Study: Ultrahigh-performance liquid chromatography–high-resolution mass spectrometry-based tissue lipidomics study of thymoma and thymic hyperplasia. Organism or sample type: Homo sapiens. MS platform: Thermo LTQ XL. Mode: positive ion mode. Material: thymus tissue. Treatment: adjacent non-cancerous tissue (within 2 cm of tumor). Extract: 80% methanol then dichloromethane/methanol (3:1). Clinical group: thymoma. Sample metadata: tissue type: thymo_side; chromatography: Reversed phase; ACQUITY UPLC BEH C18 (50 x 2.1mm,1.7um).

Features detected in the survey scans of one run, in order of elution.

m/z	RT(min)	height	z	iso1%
840.653	5.54	3.0e3	-	-
923.644	5.56	5.5e4	2	104
384.346	5.56	4.5e4	1	14
677.557	5.56	3.0e4	-	-
494.563	5.56	6.5e3	1	42
488.392	5.56	6.0e3	1	42
406.916	5.56	5.4e3	-	-
531.348	5.56	5.4e3	-	-
283.018	5.56	5.3e3	-	-
273.493	5.56	4.3e3	-	-
862.674	5.56	4.2e3	-	-
878.668	5.56	4.0e3	-	-
788.519	5.56	4.0e3	-	-
246.242	5.56	3.6e3	-	-
356.939	5.56	3.6e3	-	-
316.963	5.56	3.5e3	-	-
172.152	5.56	3.1e3	-	-
904.683	5.56	3.0e3	-	-
790.556	5.58	8.7e3	-	-
196.815	5.58	7.5e3	-	-
976.740	5.58	6.1e3	-	-
771.560	5.58	6.1e3	-	-
198.702	5.58	4.9e3	-	-
950.726	5.58	3.9e3	-	-
828.609	5.58	3.3e3	1	53
794.804	5.58	3.3e3	-	-
584.559	5.60	1.4e4	1	43
827.661	5.60	1.3e4	1	57
470.418	5.60	6.7e3	1	32
502.314	5.60	5.3e3	-	-
201.008	5.60	3.8e3	-	-
974.725	5.60	3.2e3	-	-
832.580	5.62	6.9e3	1	60
684.200	5.62	5.3e3	-	-
784.545	5.62	4.5e3	1	47
1020.768	5.62	3.5e3	-	-
760.544	5.62	3.1e3	-	-
198.709	5.62	3.1e3	-	-
799.629	5.62	3.1e3	-	-
136.061	5.65	8.6e3	-	-
386.376	5.65	7.7e3	1	27
196.812	5.65	7.4e3	-	-
703.573	5.65	6.3e3	1	42
791.560	5.65	3.5e3	-	-
772.564	5.65	3.5e3	-	-
1005.776	5.65	3.0e3	-	-
901.631	5.67	6.5e4	2	84
196.810	5.67	7.5e3	-	-
312.016	5.67	4.1e3	-	-
654.564	5.67	3.1e3	-	-
1002.756	5.69	3.7e3	-	-
466.532	5.70	4.4e3	-	-
759.520	5.72	3.8e3	-	-
158.117	5.76	4.6e3	-	-
860.657	5.76	3.3e3	-	-
721.582	5.78	6.1e3	1	54
879.617	5.80	4.4e4	2	104
692.519	5.80	7.4e3	1	45
556.564	5.81	4.6e3	1	56
218.211	5.81	3.4e3	-	-
902.572	5.83	1.7e4	1	49
881.624	5.83	3.8e3	-	-
196.817	5.85	4.9e3	3	43
634.622	5.85	3.4e3	-	-
118.122	5.87	3.0e3	-	-
886.672	5.89	3.3e3	1	62
715.572	5.93	9.3e3	1	49
196.814	5.93	7.4e3	-	-
764.520	5.93	5.2e3	-	-
718.535	5.93	3.9e3	1	61
857.604	5.94	3.5e4	2	103
541.550	5.94	4.0e3	-	-
858.607	5.96	1.6e4	-	-
768.550	5.96	4.0e3	1	60
540.505	5.96	3.0e3	-	-
859.108	5.98	5.3e3	-	-
198.699	5.98	4.2e3	-	-
852.556	6.00	1.2e4	1	46
837.094	6.04	4.7e3	-	-
738.503	6.04	3.2e3	-	-
836.658	6.05	3.5e3	-	-
536.188	6.07	7.8e3	-	-
196.810	6.07	7.0e3	-	-
540.158	6.09	3.4e4	1	12
541.156	6.09	5.9e3	1	33
198.703	6.09	4.3e3	-	-
835.591	6.11	2.4e4	2	82
719.567	6.11	1.9e4	1	51
537.146	6.11	7.0e3	-	-
538.148	6.11	5.4e3	-	-
564.194	6.13	2.4e4	1	35
878.572	6.13	1.7e4	1	41
537.178	6.13	8.5e3	1	38
537.141	6.13	4.8e3	-	-
538.143	6.13	4.0e3	-	-
134.043	6.13	3.4e3	-	-
326.268	6.13	3.0e3	-	-
654.564	6.14	3.0e3	-	-
794.792	6.14	3.0e3	-	-
304.299	6.16	5.5e3	-	-
631.493	6.18	4.8e3	1	55
198.705	6.18	4.6e3	-	-
760.509	6.20	1.4e4	-	-
240.268	6.20	9.2e3	-	-
536.137	6.20	5.9e3	-	-
538.180	6.20	5.6e3	-	-
128.070	6.20	4.6e3	-	-
523.598	6.20	3.4e3	-	-
283.299	6.21	4.2e3	-	-
686.553	6.23	4.7e3	-	-
180.080	6.23	3.4e3	-	-
813.577	6.25	1.8e4	2	75
761.512	6.25	5.8e3	1	38
680.579	6.25	5.2e3	1	31
572.487	6.27	6.8e4	1	21
744.552	6.27	5.6e4	1	35
544.454	6.27	3.0e4	1	27
740.519	6.27	7.6e3	-	-
139.049	6.27	5.4e3	-	-
824.658	6.27	3.2e3	-	-
818.647	6.27	3.2e3	1	59
714.504	6.29	1.0e4	1	49
808.663	6.32	3.3e3	1	52
760.197	6.34	6.8e3	1	70
576.548	6.36	1.9e4	1	36
832.581	6.36	7.9e3	1	57
834.678	6.36	6.1e3	-	-
117.138	6.38	4.6e4	-	-
1024.674	6.38	1.4e4	1	62
770.567	6.38	1.0e4	1	54
1041.700	6.38	3.6e3	1	57
907.257	6.38	3.0e3	-	-
850.673	6.40	6.3e3	1	74
632.606	6.40	4.0e3	-	-
660.638	6.42	1.9e4	1	34
133.104	6.42	4.3e3	-	-
835.682	6.42	3.7e3	-	-
806.647	6.43	7.9e3	-	-
494.563	6.43	6.9e3	1	25
791.564	6.45	1.1e4	2	89
143.081	6.47	3.0e3	-	-
167.154	6.47	3.0e3	-	-
792.568	6.49	5.3e3	-	-
832.662	6.51	7.9e3	1	60
590.595	6.51	3.5e3	1	51
807.650	6.51	3.2e3	-	-
552.496	6.53	4.0e3	1	45
510.486	6.55	9.3e3	1	29
198.701	6.56	4.3e3	-	-
1022.783	6.56	4.0e3	1	59
602.563	6.56	3.8e3	-	-
770.054	6.56	3.3e3	-	-
196.818	6.58	8.7e3	-	-
981.776	6.58	3.6e3	-	-
703.510	6.60	1.9e4	1	31
703.669	6.60	9.9e3	1	52
703.446	6.60	7.0e3	3	75
908.517	6.60	4.9e3	-	-
890.570	6.60	4.5e3	1	62
703.879	6.60	4.2e3	2	79
745.539	6.60	3.9e3	-	-
703.648	6.62	1.3e4	1	45
703.482	6.62	1.2e4	1	44
704.525	6.62	9.0e3	1	33
703.696	6.62	7.6e3	1	44
703.720	6.62	7.3e3	1	36
1066.833	6.62	6.8e3	2	142
703.425	6.62	6.7e3	1	53
703.735	6.62	6.4e3	-	-
703.407	6.62	6.2e3	3	111
813.528	6.62	4.7e3	-	-
723.046	6.62	4.2e3	-	-
703.755	6.62	4.2e3	-	-
703.306	6.62	4.1e3	2	95
184.073	6.62	4.0e3	-	-
994.751	6.62	4.0e3	-	-
704.411	6.62	3.3e3	-	-
704.420	6.62	3.3e3	-	-
703.889	6.62	3.1e3	2	108
715.550	6.63	2.1e4	2	91
841.522	6.63	1.0e4	1	47
703.847	6.63	5.4e3	-	-
176.146	6.63	5.2e3	-	-
198.707	6.63	4.2e3	-	-
704.458	6.63	3.9e3	3	67
703.326	6.63	3.4e3	2	118
741.526	6.63	3.3e3	-	-
725.553	6.65	4.9e4	1	40
704.544	6.65	2.2e4	1	26
175.896	6.65	1.2e4	-	-
704.631	6.65	8.1e3	1	38
907.514	6.65	6.9e3	-	-
176.021	6.65	4.2e3	-	-
794.808	6.65	3.6e3	-	-
786.538	6.65	3.4e3	-	-
703.940	6.65	3.3e3	-	-
704.711	6.65	3.2e3	-	-
703.293	6.65	3.1e3	-	-
685.563	6.67	4.8e3	-	-
703.335	6.67	3.6e3	2	98
112.050	6.67	3.4e3	-	-
703.552	6.68	4.7e4	1	55
703.520	6.68	1.9e4	1	46
703.501	6.68	1.1e4	-	-
703.678	6.68	1.0e4	1	42
196.815	6.68	9.2e3	-	-
703.468	6.68	8.6e3	1	46
704.657	6.68	5.3e3	-	-
707.556	6.68	5.3e3	-	-
198.710	6.68	3.5e3	-	-
703.255	6.68	3.4e3	-	-
703.822	6.68	3.1e3	-	-
703.621	6.70	1.9e4	1	42
786.523	6.70	1.1e4	1	57
769.551	6.70	4.1e3	-	-
722.544	6.70	3.6e3	-	-
862.622	6.72	3.8e4	1	46
144.138	6.72	3.0e3	-	-
764.519	6.73	2.3e4	1	38
581.559	6.73	8.7e3	1	31
778.616	6.73	3.5e3	1	55
539.164	6.73	3.4e3	-	-
536.501	6.75	2.0e4	1	34
980.772	6.75	4.0e3	-	-
198.703	6.77	5.5e3	-	-
782.545	6.80	8.7e3	-	-
196.820	6.80	6.6e3	-	-
1006.794	6.80	5.1e3	-	-
804.608	6.80	3.0e3	-	-
196.816	6.82	7.2e3	-	-
950.724	6.82	4.5e3	-	-
790.533	6.82	4.1e3	-	-
832.662	6.84	8.3e3	-	-
979.760	6.84	5.4e3	-	-
804.547	6.84	4.3e3	1	54
952.741	6.84	3.3e3	-	-
1020.766	6.84	3.3e3	-	-
124.039	6.84	3.1e3	-	-
522.595	6.86	9.4e3	-	-
732.578	6.86	4.0e3	-	-
783.600	6.86	3.9e3	-	-
804.630	6.89	4.1e3	-	-
614.595	6.89	3.4e3	-	-
742.570	6.91	4.1e3	1	51
658.622	6.95	4.5e3	1	68
198.696	6.95	4.3e3	-	-
661.525	6.95	3.7e3	1	45
538.517	6.98	3.8e4	1	27
151.096	6.98	9.1e3	-	-
437.344	7.00	1.3e4	-	-
324.216	7.02	2.5e4	1	15
151.061	7.04	5.1e3	-	-
464.371	7.04	3.3e3	-	-
161.070	7.04	3.2e3	-	-
196.154	7.07	6.2e3	-	-
978.757	7.09	9.1e3	-	-
1005.775	7.09	7.0e3	-	-
774.523	7.13	3.2e3	-	-
758.265	7.14	5.1e3	-	-
1008.515	7.14	5.0e3	1	65
111.055	7.14	4.5e3	-	-
965.885	7.14	3.4e3	-	-
847.542	7.14	3.0e3	-	-
758.502	7.16	1.9e4	1	47
758.511	7.16	1.8e4	-	-
196.814	7.16	1.1e4	-	-
759.499	7.16	9.4e3	1	31
769.556	7.16	9.1e3	2	56
976.741	7.16	9.0e3	1	68
758.401	7.16	7.5e3	3	99
122.125	7.16	5.6e3	-	-
758.804	7.16	5.2e3	-	-
759.701	7.16	5.0e3	-	-
758.308	7.16	4.7e3	2	90
682.361	7.16	4.3e3	1	47
794.048	7.16	4.3e3	-	-
758.292	7.16	4.3e3	2	128
758.187	7.16	3.5e3	-	-
758.918	7.16	3.5e3	2	118
758.234	7.16	3.4e3	-	-
758.858	7.16	3.1e3	-	-
1004.772	7.18	9.9e3	-	-
759.657	7.18	8.3e3	-	-
759.479	7.18	7.0e3	1	45
759.712	7.18	5.5e3	-	-
762.592	7.18	5.5e3	-	-
759.440	7.18	4.9e3	-	-
796.520	7.18	4.8e3	1	40
758.218	7.18	4.8e3	-	-
758.884	7.18	4.2e3	2	90
758.908	7.18	4.1e3	3	73
759.398	7.18	4.0e3	-	-
759.003	7.18	3.3e3	-	-
758.141	7.18	3.1e3	-	-
398.760	7.18	3.0e3	-	-
780.547	7.19	4.1e4	1	44
189.644	7.19	1.4e4	2	15
759.618	7.19	1.2e4	-	-
759.643	7.19	1.0e4	-	-
834.596	7.19	9.3e3	1	64
189.895	7.19	6.7e3	-	-
846.539	7.19	6.6e3	-	-
758.320	7.19	6.2e3	2	76
758.869	7.19	5.9e3	-	-
914.527	7.19	5.8e3	1	46
189.770	7.19	5.7e3	-	-
777.539	7.19	5.0e3	-	-
759.017	7.19	4.3e3	3	79
758.974	7.19	4.0e3	-	-
918.561	7.19	3.9e3	1	66
759.349	7.19	3.6e3	3	182
758.242	7.19	3.5e3	-	-
596.167	7.19	3.1e3	-	-
758.229	7.19	3.0e3	-	-
874.535	7.21	2.5e4	1	51
196.811	7.21	1.0e4	-	-
283.741	7.21	9.4e3	-	-
942.520	7.21	7.1e3	1	53
758.256	7.21	4.9e3	-	-
758.275	7.21	3.7e3	-	-
265.195	7.21	3.5e3	-	-
758.198	7.21	3.5e3	-	-
759.411	7.21	3.3e3	-	-
813.545	7.21	3.0e3	-	-
758.543	7.23	5.8e4	1	45
758.606	7.23	5.7e4	1	51
836.540	7.23	2.3e4	1	40
758.640	7.23	2.1e4	1	42
758.649	7.23	1.8e4	1	49
758.661	7.23	1.7e4	1	50
758.484	7.23	1.5e4	1	65
758.474	7.23	1.4e4	1	70
758.329	7.23	5.4e3	2	81
794.793	7.23	5.1e3	-	-
198.698	7.23	5.0e3	-	-
793.546	7.23	4.9e3	-	-
429.302	7.23	4.7e3	-	-
758.930	7.23	4.4e3	2	100
758.148	7.23	3.9e3	1	74
758.987	7.23	3.6e3	3	99
758.283	7.23	3.5e3	-	-
700.570	7.24	1.8e4	1	34
758.419	7.24	9.0e3	3	81
758.717	7.24	8.7e3	1	50
758.842	7.24	4.7e3	2	74
758.949	7.24	3.9e3	-	-
770.559	7.24	3.8e3	-	-
965.925	7.24	3.7e3	-	-
717.589	7.26	6.3e4	1	32
720.552	7.26	5.0e4	1	33
690.504	7.26	1.0e4	1	47
198.703	7.26	7.1e3	-	-
758.733	7.26	6.0e3	-	-
758.775	7.26	5.1e3	-	-
759.510	7.28	6.8e3	-	-
273.493	7.28	6.3e3	-	-
934.731	7.29	4.0e3	-	-
785.614	7.31	4.7e3	-	-
523.598	7.31	3.9e3	-	-
196.815	7.33	9.6e3	-	-
784.549	7.33	4.2e3	1	76
794.812	7.33	3.4e3	-	-
806.564	7.34	5.3e3	1	43
904.683	7.34	4.2e3	-	-
173.201	7.34	3.6e3	-	-
792.586	7.38	3.9e3	1	75
766.535	7.40	4.9e4	1	43
959.733	7.40	5.5e3	-	-
235.180	7.40	3.1e3	-	-
228.195	7.40	3.1e3	-	-
146.173	7.41	4.3e3	-	-
775.549	7.41	3.6e3	-	-
727.571	7.41	3.5e3	-	-
632.522	7.43	1.8e4	1	41
854.571	7.43	7.5e3	1	48
612.589	7.43	5.7e3	-	-
826.673	7.45	3.2e3	-	-
852.688	7.45	3.0e3	-	-
798.598	7.47	4.7e3	1	76
660.554	7.49	1.9e4	1	34
196.816	7.49	7.3e3	-	-
988.778	7.50	1.3e4	1	61
796.581	7.50	1.2e4	-	-
573.490	7.50	4.5e3	-	-
936.747	7.50	3.0e3	-	-
957.524	7.54	8.6e3	1	36
495.567	7.54	3.5e3	-	-
100.512	7.56	4.4e4	-	-
100.623	7.56	2.1e4	-	-
932.618	7.56	1.4e4	1	68
524.502	7.56	1.2e4	1	37
151.096	7.56	8.5e3	-	-
158.117	7.56	4.4e3	-	-
627.532	7.56	4.1e3	1	35
960.747	7.58	1.4e4	1	48
909.542	7.58	8.6e3	1	63
932.715	7.58	4.2e3	-	-
569.558	7.58	3.4e3	-	-
494.564	7.59	8.7e3	-	-
887.560	7.59	5.2e3	-	-
